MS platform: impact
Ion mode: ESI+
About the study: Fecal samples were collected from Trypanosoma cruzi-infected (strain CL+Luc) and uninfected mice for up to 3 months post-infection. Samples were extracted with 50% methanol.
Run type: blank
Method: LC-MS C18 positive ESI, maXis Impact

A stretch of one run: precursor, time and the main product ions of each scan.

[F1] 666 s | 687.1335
87.052 212
115.082 70
117.098 154
137.115 62
157.130 81
175.138 71
216.927 65
389.252 86
409.271 101
453.296 64
475.297 64
496.331 92
679.466 64
687.137 999

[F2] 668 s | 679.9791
87.051 150
117.098 174
233.176 162
409.273 118
447.293 118
467.812 123
496.837 118
583.399 116
663.458 111
677.414 999
677.470 199
677.709 124
677.963 138
678.415 325

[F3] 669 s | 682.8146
87.051 109
117.098 80
175.140 72
186.129 48
233.179 47
417.258 53
496.335 51
584.392 50
671.450 58
679.459 75
680.469 86
680.722 110
680.964 674
681.217 999

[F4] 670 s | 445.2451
90.982 58
158.970 75
175.042 60
222.913 53
399.237 268
400.241 60
443.302 226
443.334 397
445.243 999

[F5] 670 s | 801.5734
117.098 765
175.139 508
226.958 526
380.249 646
389.252 573
409.269 966
438.296 911
467.312 999
496.333 677
525.351 781
525.858 491
583.390 546
737.504 516
795.548 726

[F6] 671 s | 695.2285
87.050 99
226.955 136
496.340 119
525.352 119
554.379 113
583.400 98
583.897 90
681.222 91
691.972 589
692.220 999
692.472 800
692.722 453
692.974 305
695.230 467

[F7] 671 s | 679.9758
87.050 167
409.274 168
424.274 129
439.284 129
449.277 125
467.314 167
496.331 229
496.834 130
525.351 161
554.375 250
612.410 158
676.970 137
677.411 999
678.405 402

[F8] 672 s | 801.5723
175.140 745
186.128 999
226.957 863
233.176 693
389.254 980
409.269 766
438.288 680
438.797 654
447.293 682
496.330 920
525.352 837
554.372 895
679.469 636
795.540 842

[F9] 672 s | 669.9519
87.052 138
158.969 213
226.958 323
409.270 93
438.281 75
496.335 74
525.348 82
666.692 169
666.772 208
666.953 154
667.108 152
667.448 197
667.777 121
669.946 999

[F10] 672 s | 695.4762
226.955 167
438.290 164
467.306 90
496.332 91
525.355 108
554.379 94
679.450 85
691.970 623
692.219 834
692.470 999
692.719 591
692.971 215
693.226 90
695.479 480

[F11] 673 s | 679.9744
87.051 232
115.083 144
117.096 169
342.226 109
438.290 110
447.299 116
467.302 167
526.349 128
554.371 170
584.393 132
613.900 128
623.395 135
677.408 999
678.408 362

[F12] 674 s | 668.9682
87.050 219
90.984 218
158.970 582
175.137 213
226.956 999
373.238 201
409.267 272
438.288 263
496.838 249
666.701 302
666.771 554
666.935 204
667.102 534
667.448 453

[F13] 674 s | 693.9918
226.956 97
380.251 68
409.272 110
438.295 96
467.303 60
496.335 80
554.373 85
583.393 74
612.419 65
681.459 67
691.458 75
691.968 471
692.220 999
692.468 760

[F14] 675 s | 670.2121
87.052 176
158.969 153
226.957 269
388.244 84
438.290 119
505.338 102
533.346 70
554.377 80
576.384 75
620.416 68
666.769 133
667.109 180
667.447 168
670.205 999

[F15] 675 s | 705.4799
87.052 582
117.097 138
175.138 194
203.133 163
215.151 161
226.957 536
438.286 261
496.329 151
554.371 163
641.442 142
702.979 484
703.228 820
703.478 999
703.730 504

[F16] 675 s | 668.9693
87.051 431
117.096 194
157.127 212
226.956 999
417.264 219
446.286 162
447.299 170
666.452 379
666.710 246
666.766 481
666.940 250
667.114 513
667.214 172
667.445 356

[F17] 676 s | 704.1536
87.052 435
117.097 254
158.972 154
175.139 210
186.132 151
203.136 180
226.957 999
294.943 139
389.252 164
402.265 143
409.269 171
447.292 136
467.312 277
525.357 162

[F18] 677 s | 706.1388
87.051 241
117.098 99
158.971 119
203.134 102
226.956 273
233.182 99
261.175 96
702.980 258
703.226 428
703.473 276
703.732 273
703.982 137
704.469 179
706.141 999

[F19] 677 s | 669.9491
87.051 190
90.985 91
158.968 134
175.140 73
226.956 298
447.293 98
467.311 114
475.306 105
620.408 79
666.772 228
667.110 131
667.446 131
667.772 112
669.950 999

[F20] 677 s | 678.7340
87.052 582
175.137 503
409.276 589
410.253 595
439.281 519
447.297 576
467.303 533
497.324 794
584.389 599
612.419 509
642.432 608
675.461 999
675.946 556
676.800 516

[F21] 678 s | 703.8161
87.051 527
99.087 153
117.098 383
158.970 183
175.139 215
200.127 187
203.131 172
226.956 999
233.180 145
409.269 191
438.288 179
467.316 154
475.290 154
525.357 197

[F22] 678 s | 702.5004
81.038 264
87.051 999
117.097 250
175.140 311
200.127 236
203.135 294
226.957 913
362.930 221
475.293 229
496.334 296
554.374 245
698.956 522
699.453 404
699.974 285

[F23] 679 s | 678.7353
117.098 635
175.137 464
409.269 450
409.775 461
438.291 682
447.297 488
467.314 403
525.352 646
583.390 473
584.393 643
612.418 496
613.401 405
675.455 999
675.942 561

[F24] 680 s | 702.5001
87.052 701
117.098 250
158.971 219
203.131 288
226.955 999
229.150 196
362.935 242
417.256 201
447.294 204
525.351 253
554.376 302
690.468 198
698.954 558
699.456 387

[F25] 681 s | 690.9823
117.098 564
216.928 636
226.955 955
409.273 557
438.289 606
467.305 846
496.329 660
525.351 999
525.851 715
554.375 732
583.395 779
670.453 700
679.460 564
689.443 860

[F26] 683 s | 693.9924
117.098 117
158.971 151
226.956 260
409.265 128
438.292 150
467.308 226
496.326 139
496.833 140
554.372 237
583.398 182
691.453 220
691.971 832
692.221 999
692.467 929

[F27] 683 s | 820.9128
117.097 524
157.128 422
175.137 529
186.131 363
409.271 529
438.291 562
447.296 547
467.310 535
496.331 999
496.835 417
525.352 557
554.365 540
583.390 375
795.541 408

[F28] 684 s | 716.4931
99.087 699
117.097 537
158.973 417
186.131 395
226.956 724
409.266 371
467.313 501
583.394 462
641.437 388
713.984 720
714.226 371
714.495 999
714.730 395
714.818 448

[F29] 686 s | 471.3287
469.385 43
471.330 999

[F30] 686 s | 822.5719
117.097 70
175.138 86
186.130 73
380.244 82
409.271 77
438.290 133
447.294 75
467.308 98
496.329 111
525.354 118
554.379 76
583.390 81
612.411 79
822.570 999

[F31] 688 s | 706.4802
99.087 71
117.098 111
158.970 73
175.137 87
186.130 71
216.929 78
226.955 275
525.853 76
547.361 74
621.429 72
703.218 80
704.468 119
704.976 154
706.486 999

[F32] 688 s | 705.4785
87.051 150
117.097 120
158.971 121
175.138 142
226.956 580
362.923 133
409.274 155
510.330 94
621.424 106
670.957 103
702.981 123
703.222 153
703.474 136
705.469 999

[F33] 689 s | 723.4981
87.051 999
117.097 396
158.970 296
175.138 388
216.925 257
226.956 352
496.334 298
525.352 231
563.384 224
706.728 260
706.974 423
720.477 235
720.745 287
720.989 490

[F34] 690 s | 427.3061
90.984 237
158.969 204
163.005 51
184.895 55
226.956 124
427.306 999

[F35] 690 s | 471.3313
135.008 52
469.326 60
471.331 999

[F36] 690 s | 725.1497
87.051 218
117.095 65
158.971 69
175.137 77
203.134 72
258.170 62
380.247 64
409.273 79
496.333 62
533.333 66
706.737 105
709.482 87
709.821 60
725.153 999

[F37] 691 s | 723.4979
87.051 999
117.096 579
186.130 238
203.132 396
226.955 327
417.253 203
679.457 216
706.502 357
706.733 300
707.226 283
710.151 215
720.747 291
720.994 382
721.491 241

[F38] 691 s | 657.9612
158.972 848
216.928 781
218.924 373
226.955 999
409.274 444
447.293 457
467.312 617
496.334 466
502.330 395
511.338 471
583.400 400
612.421 519
627.925 377
655.717 426

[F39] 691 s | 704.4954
87.052 146
157.129 112
158.971 135
175.137 151
226.957 999
380.752 155
403.254 112
487.330 117
496.338 108
505.334 109
525.861 135
612.926 109
621.409 134
702.979 145

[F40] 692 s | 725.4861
87.052 461
117.098 133
157.126 82
200.125 78
203.134 72
226.957 79
438.295 66
496.340 78
563.357 71
583.400 62
706.488 93
706.735 101
706.992 77
725.490 999

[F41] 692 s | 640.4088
87.051 117
226.958 73
298.980 58
518.359 57
637.429 77
640.413 999

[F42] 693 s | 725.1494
81.039 46
87.051 222
117.099 74
175.139 45
200.128 70
203.132 112
233.178 46
341.198 44
417.250 42
706.479 56
706.731 48
706.985 45
710.483 41
725.151 999

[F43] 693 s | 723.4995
87.051 999
117.098 423
145.093 303
175.139 249
200.125 384
203.133 366
226.954 372
233.178 260
706.736 362
709.813 279
720.500 427
721.002 446
721.238 290
721.477 265

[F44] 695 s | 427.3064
90.983 268
158.970 233
226.957 120
427.306 999

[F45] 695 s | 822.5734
117.097 81
186.130 94
380.249 68
409.273 77
438.292 110
447.294 76
467.310 81
496.333 98
525.353 82
554.373 79
583.399 70
612.921 74
795.541 66
822.573 999

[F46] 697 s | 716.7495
87.050 891
99.088 496
115.082 585
117.097 999
157.105 488
175.138 569
226.957 608
402.265 577
447.299 604
467.311 581
525.346 531
696.223 589
714.180 833
714.515 666

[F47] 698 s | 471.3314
135.006 44
427.275 40
471.331 999

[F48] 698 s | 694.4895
158.970 595
226.955 847
438.291 595
467.310 547
496.331 682
525.354 602
554.376 615
554.869 508
583.398 454
691.462 619
691.962 430
692.221 582
692.471 999
692.731 582

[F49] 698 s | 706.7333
87.053 83
117.097 97
186.132 85
226.955 182
389.255 89
438.289 109
467.814 83
489.326 89
496.336 123
563.383 91
641.444 99
704.475 155
704.974 107
706.732 999

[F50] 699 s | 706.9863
226.954 111
380.249 102
389.257 74
447.290 74
467.312 80
467.816 118
475.303 70
496.833 72
525.355 117
583.392 88
704.478 203
704.962 128
705.471 493
706.984 999

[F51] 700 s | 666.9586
87.049 170
90.985 349
158.970 519
226.958 999
380.244 128
438.284 143
467.814 130
496.335 183
496.845 171
505.335 133
540.372 146
554.369 146
620.414 158
663.428 133

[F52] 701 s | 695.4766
117.098 124
158.970 129
226.956 318
438.289 189
467.309 168
496.336 151
525.354 142
525.852 113
554.375 133
670.458 100
679.459 135
692.219 115
692.464 129
695.478 999

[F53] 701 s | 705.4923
87.051 115
117.097 197
158.971 162
175.140 100
226.956 999
233.179 94
438.294 92
467.310 164
468.304 107
525.359 128
554.377 87
583.384 93
612.418 133
641.444 87

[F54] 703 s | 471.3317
90.984 38
158.970 50
336.990 38
471.331 999

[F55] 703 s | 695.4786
87.052 67
216.928 101
226.957 201
409.264 85
467.313 95
467.813 63
496.328 94
496.829 98
525.354 66
554.372 112
612.406 61
679.463 77
692.461 91
695.476 999

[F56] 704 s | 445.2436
90.984 71
158.970 116
175.038 116
176.072 69
341.201 97
399.239 311
400.241 58
443.293 143
443.332 198
445.246 999

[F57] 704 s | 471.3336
135.009 47
469.375 43
471.332 999

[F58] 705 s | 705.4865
87.052 261
117.098 117
133.092 126
158.970 170
226.957 999
362.931 171
380.255 120
409.266 131
438.296 175
461.290 142
467.312 139
496.342 141
525.350 146
563.386 120

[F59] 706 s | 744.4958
87.051 261
117.099 47
200.127 49
203.132 115
226.953 47
261.173 71
417.251 50
533.330 58
707.447 45
725.494 65
728.827 48
742.497 69
742.744 63
744.498 999

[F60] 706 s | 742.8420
87.051 999
200.125 393
203.133 253
226.955 220
417.247 182
475.300 182
591.403 168
728.827 210
728.996 332
739.260 173
739.498 450
739.770 431
740.018 253
740.247 222

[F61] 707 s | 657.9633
158.968 868
186.131 587
216.926 999
218.925 537
226.956 723
496.330 607
525.357 387
525.855 693
554.380 422
563.380 447
654.925 668
655.929 442

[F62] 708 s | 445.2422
90.983 50
175.038 45
176.070 90
399.239 264
400.238 52
443.302 165
445.243 999

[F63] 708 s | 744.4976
87.051 167
158.972 55
175.140 50
203.133 74
233.181 54
359.210 47
417.248 86
475.296 55
684.456 56
724.499 48
728.827 52
729.498 48
742.497 82
744.497 999

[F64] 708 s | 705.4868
87.052 183
158.969 230
226.956 999
362.933 112
380.251 95
409.273 100
438.293 102
461.292 97
467.314 106
554.372 169
583.393 188
670.455 98
670.952 107
684.963 107

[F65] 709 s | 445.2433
158.969 94
175.037 64
176.071 71
341.196 85
399.236 223
400.241 61
443.293 94
443.336 207
445.243 999

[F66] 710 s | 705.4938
90.984 170
115.080 118
117.098 167
158.970 399
226.957 999
294.942 103
362.928 134
438.290 121
461.296 92
496.328 168
525.349 92
621.424 128
671.464 95
684.961 107

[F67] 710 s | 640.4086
87.051 86
90.982 54
158.969 69
163.003 53
226.955 86
298.968 53
617.403 88
617.913 66
636.936 237
637.191 285
637.438 329
637.689 147
637.938 87
640.409 999

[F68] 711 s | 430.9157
90.984 696
158.970 999
162.055 60
226.956 380
311.301 43
428.307 186
429.287 453

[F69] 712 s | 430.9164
90.984 999
158.970 758
162.059 80
226.957 285
428.310 229
429.244 60
429.286 583

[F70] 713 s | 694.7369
87.052 497
99.087 512
158.968 627
216.926 506
226.955 999
380.250 531
389.252 497
496.334 500
497.320 509
505.339 583
525.351 776
583.393 484
691.455 844
692.474 506

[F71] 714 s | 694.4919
87.052 659
158.970 333
226.957 999
380.249 252
438.292 416
447.297 308
467.311 456
496.334 354
496.835 247
554.371 500
612.412 294
679.457 319
691.461 703
692.459 455

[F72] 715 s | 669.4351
87.052 95
90.984 120
157.127 55
158.971 240
226.956 454
227.955 60
666.771 61
667.116 80
667.448 175
667.772 64
669.431 999

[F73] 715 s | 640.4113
226.953 56
409.267 50
430.849 57
508.006 48
617.410 50
636.936 335
637.185 668
637.441 390
637.685 233
637.943 88
638.196 54
638.434 69
640.413 999

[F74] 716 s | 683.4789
90.984 419
117.096 433
226.957 925
380.252 511
380.747 428
389.256 589
554.377 465
563.381 488
591.411 483
670.963 460
680.468 553
680.802 599
681.458 999
681.967 654

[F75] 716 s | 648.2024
226.958 385
409.267 210
489.326 372
505.336 205
612.416 252
646.437 999

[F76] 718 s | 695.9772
158.970 74
216.928 85
226.956 199
409.776 80
447.300 81
467.315 111
496.339 113
525.355 161
554.380 132
554.871 75
583.395 74
612.420 115
613.408 100
695.978 999

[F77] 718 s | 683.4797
158.970 312
216.928 315
226.954 366
389.257 308
424.775 296
438.286 401
446.796 447
447.298 312
504.334 443
554.381 373
591.396 302
680.812 353
681.148 421
681.468 999

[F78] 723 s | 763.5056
87.052 332
158.971 159
175.138 94
203.132 149
216.928 190
226.956 448
452.301 86
533.329 110
655.441 88
743.262 232
760.527 101
761.283 144
761.537 84
763.512 999

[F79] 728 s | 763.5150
87.051 254
117.096 94
145.093 95
157.131 96
200.128 164
203.136 151
216.927 124
226.953 105
533.334 97
612.417 92
743.506 143
760.776 137
761.267 94
763.510 999

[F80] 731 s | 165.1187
66.042 92
83.067 80
107.067 999
108.071 78
124.093 898
147.097 52
148.093 110

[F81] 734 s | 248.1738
107.068 61
124.093 999
125.097 107
148.092 274
165.120 65

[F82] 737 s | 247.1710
107.067 94
124.093 999
125.096 51
148.091 182
165.120 114
